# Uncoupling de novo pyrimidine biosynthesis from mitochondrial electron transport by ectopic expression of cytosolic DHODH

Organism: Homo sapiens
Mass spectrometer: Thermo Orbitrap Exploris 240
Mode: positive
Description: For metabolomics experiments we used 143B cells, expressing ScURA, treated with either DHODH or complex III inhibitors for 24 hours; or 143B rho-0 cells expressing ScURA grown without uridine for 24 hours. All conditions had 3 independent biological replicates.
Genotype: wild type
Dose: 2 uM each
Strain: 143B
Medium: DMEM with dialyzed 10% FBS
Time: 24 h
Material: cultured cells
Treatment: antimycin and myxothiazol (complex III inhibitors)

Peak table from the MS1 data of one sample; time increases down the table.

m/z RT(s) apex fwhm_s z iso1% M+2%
833.280 679 1.2e5 18 - - -
148.110 679 1.2e5 12 - - -
114.091 679 9.9e4 365 - - -
389.023 679 9.4e4 17 - - -
842.202 679 8.4e4 8 - - -
156.072 679 8.1e4 34 - - -
785.960 679 8.0e4 13 - - -
191.103 679 7.9e4 13 - - -
543.005 680 1.9e5 18 - - -
852.334 680 1.3e5 13 - - -
465.018 680 1.1e5 19 - - -
854.477 680 1.0e5 9 - - -
841.701 681 2.1e5 22 3 92 -
257.153 681 1.2e5 30 - - -
813.912 681 1.2e5 19 - - -
746.168 681 1.1e5 17 - - -
815.546 681 1.0e5 23 - - -
110.071 681 7.0e5 52 1 7 -
882.736 681 1.5e5 21 - - -
645.147 681 1.3e5 16 - - -
218.186 681 1.3e5 12 - - -
860.624 681 1.1e5 9 - - -
212.090 681 1.1e5 13 - - -
815.593 681 1.1e5 8 - - -
696.988 681 9.4e4 21 - - -
367.165 682 1.8e5 18 - - -
854.335 682 1.3e5 29 - - -
361.024 682 1.2e5 18 - - -
95.060 682 8.1e4 145 - - -
521.023 683 4.0e5 19 - - -
896.997 683 1.4e5 20 - - -
821.414 683 1.2e5 7 - - -
852.191 683 9.5e4 12 - - -
854.429 683 8.5e4 16 - - -
841.785 684 2.0e5 11 - - -
815.684 684 9.5e4 7 - - -
499.041 685 4.9e5 18 1 12 -
355.155 685 1.4e5 16 - - -
895.000 685 1.3e5 24 - - -
675.005 685 9.3e4 19 - - -
780.092 685 8.9e4 6 - - -
882.951 687 8.2e4 7 - - -
894.900 688 1.3e5 22 - - -
813.592 688 9.1e4 4 - - -
852.430 689 1.2e5 22 - - -
778.480 689 8.0e4 18 - - -
833.066 690 1.2e5 6 - - -
692.524 690 9.6e4 5 - - -
779.701 691 8.7e4 7 - - -
387.961 692 1.1e5 52 - - -
104.071 693 1.3e6 44 - - -
852.381 693 1.5e5 26 - - -
813.774 693 1.1e5 14 - - -
897.301 693 9.8e4 4 - - -
860.716 693 7.8e4 10 - - -
275.913 694 1.2e5 29 - - -
776.956 694 8.7e4 7 - - -
821.549 695 1.2e5 7 - - -
434.850 695 9.6e4 12 - - -
777.109 695 9.3e4 39 - - -
813.592 696 1.4e5 8 - - -
882.593 696 1.1e5 13 - - -
777.032 697 1.2e5 18 - - -
456.832 697 8.2e4 14 - - -
815.729 697 8.2e4 9 - - -
854.383 697 7.8e4 13 - - -
813.728 697 1.2e5 8 - - -
896.902 697 1.1e5 7 - - -
340.894 697 1.0e5 30 - - -
318.912 697 9.6e4 14 - - -
777.342 697 8.6e4 23 - - -
833.208 697 8.3e4 34 - - -
777.728 697 8.1e4 13 - - -
860.479 697 7.8e4 12 - - -
894.850 698 1.6e5 11 - - -
833.425 698 8.3e4 7 - - -
175.119 699 1.5e5 19 - - -
842.120 699 1.3e5 12 - - -
860.574 700 1.0e5 12 - - -
778.218 700 8.0e4 6 - - -
813.820 701 1.3e5 9 - - -
833.137 701 8.1e4 49 - - -
895.102 701 7.9e4 11 - - -
252.163 702 6.0e5 13 2 27 -
777.264 702 9.4e4 29 - - -
194.085 703 1.3e6 45 - - -
894.800 703 1.5e5 12 - - -
894.951 703 1.3e5 27 - - -
894.749 703 1.0e5 24 - - -
777.187 704 8.3e4 19 - - -
813.683 704 8.1e4 10 - - -
212.100 704 8.0e4 47 - - -
852.286 705 1.4e5 45 - - -
894.699 705 1.2e5 9 - - -
852.142 705 1.1e5 14 - - -
410.041 706 9.7e4 183 - - -
882.665 706 9.2e4 6 - - -
714.560 706 8.5e4 28 - - -
857.128 706 7.7e4 5 - - -
815.501 707 9.8e4 28 - - -
882.449 707 8.2e4 7 - - -
895.050 708 1.3e5 14 - - -
277.199 711 3.1e5 316 - - -
860.527 711 1.0e5 13 - - -
852.238 711 8.6e4 31 - - -
714.810 712 1.1e5 10 - - -
428.276 712 9.0e4 245 - - -
813.774 712 7.7e4 23 - - -
860.671 713 1.2e5 8 - - -
897.048 716 1.1e5 8 - - -
833.279 716 9.5e4 7 - - -
852.429 716 9.3e4 23 - - -
778.262 716 8.8e4 9 - - -
777.862 717 8.5e4 25 - - -
894.700 719 1.1e5 11 - - -
852.477 720 1.2e5 7 - - -
852.143 723 9.1e4 7 - - -
273.917 725 1.1e5 154 - - -
897.099 725 9.2e4 8 - - -
777.729 726 8.0e4 22 - - -
882.664 726 7.8e4 16 - - -
813.683 727 1.1e5 14 - - -
841.618 727 9.0e4 23 2 106 -
895.200 727 9.8e4 12 - - -
852.523 727 8.8e4 7 - - -
841.533 727 8.0e4 11 - - -
813.545 728 8.1e4 8 - - -
852.334 729 1.2e5 20 - - -
852.287 730 9.2e4 11 - - -
833.066 731 8.6e4 9 - - -
74.097 733 9.4e4 10 - - -
176.976 733 8.8e4 24 - - -
813.591 734 8.0e4 15 - - -
895.052 736 9.3e4 7 - - -
416.873 737 1.0e5 151 - - -
860.575 737 8.3e4 8 - - -
896.997 738 1.2e5 17 - - -
104.071 739 1.2e6 87 - - -
574.827 739 8.6e4 144 - - -
894.850 740 9.5e4 9 - - -
314.944 741 7.9e4 157 - - -
896.948 743 1.1e5 10 - - -
777.595 743 9.0e4 14 - - -
777.796 744 9.2e4 12 - - -
777.264 746 8.4e4 8 - - -
833.208 751 1.0e5 25 - - -
123.040 752 1.8e5 211 - - -
842.119 752 7.8e4 18 - - -
339.264 753 4.7e5 267 - - -
897.148 754 7.8e4 4 - - -
894.850 756 1.0e5 7 - - -
882.808 756 8.5e4 17 - - -
328.197 757 1.5e5 370 - - -
552.845 758 1.1e5 137 - - -
411.918 758 7.9e4 135 - - -
566.846 762 1.4e5 130 - - -
374.905 763 1.7e5 142 - - -
397.993 765 9.8e4 117 - - -
222.029 768 8.4e4 142 - - -
194.085 770 1.4e6 15 - - -
212.098 773 1.9e5 4 - - -
115.123 773 1.3e5 201 - - -
833.280 774 8.5e4 8 - - -
300.202 775 1.9e5 376 - - -
409.853 775 1.1e5 136 - - -
584.819 775 9.6e4 131 - - -
273.955 777 9.7e4 153 - - -
833.209 778 9.4e4 11 - - -
704.863 779 2.8e5 119 - - -
392.915 781 1.6e5 142 - - -
74.097 782 9.7e4 12 - - -
280.994 783 3.2e5 155 - - -
353.939 783 1.2e5 142 - - -
102.128 785 1.0e5 257 - - -
777.110 785 7.9e4 8 - - -
550.869 786 2.1e5 133 - - -
148.097 787 1.0e5 315 - - -
390.882 789 1.1e5 134 - - -
528.899 790 9.8e5 130 - - -
315.942 790 1.4e5 157 - - -
194.085 792 1.4e6 8 - - -
552.857 792 9.9e4 112 - - -
376.893 792 7.7e4 104 - - -
176.974 793 1.7e5 8 - - -
431.909 793 1.1e5 142 - - -
212.090 793 8.9e4 17 - - -
393.920 793 8.9e4 119 - - -
833.209 795 7.9e4 8 - - -
354.940 796 1.2e5 137 - - -
408.855 796 1.0e5 143 - - -
177.975 797 8.5e4 128 - - -
833.136 798 8.1e4 14 - - -
213.095 799 7.7e4 29 - - -
588.827 800 9.1e4 138 - - -
340.268 801 9.9e4 244 - - -
255.945 801 2.4e5 155 - - -
284.197 802 6.1e5 160 - - -
842.035 803 1.0e5 29 - - -
113.107 803 9.5e4 205 - - -
178.975 805 9.4e4 148 - - -
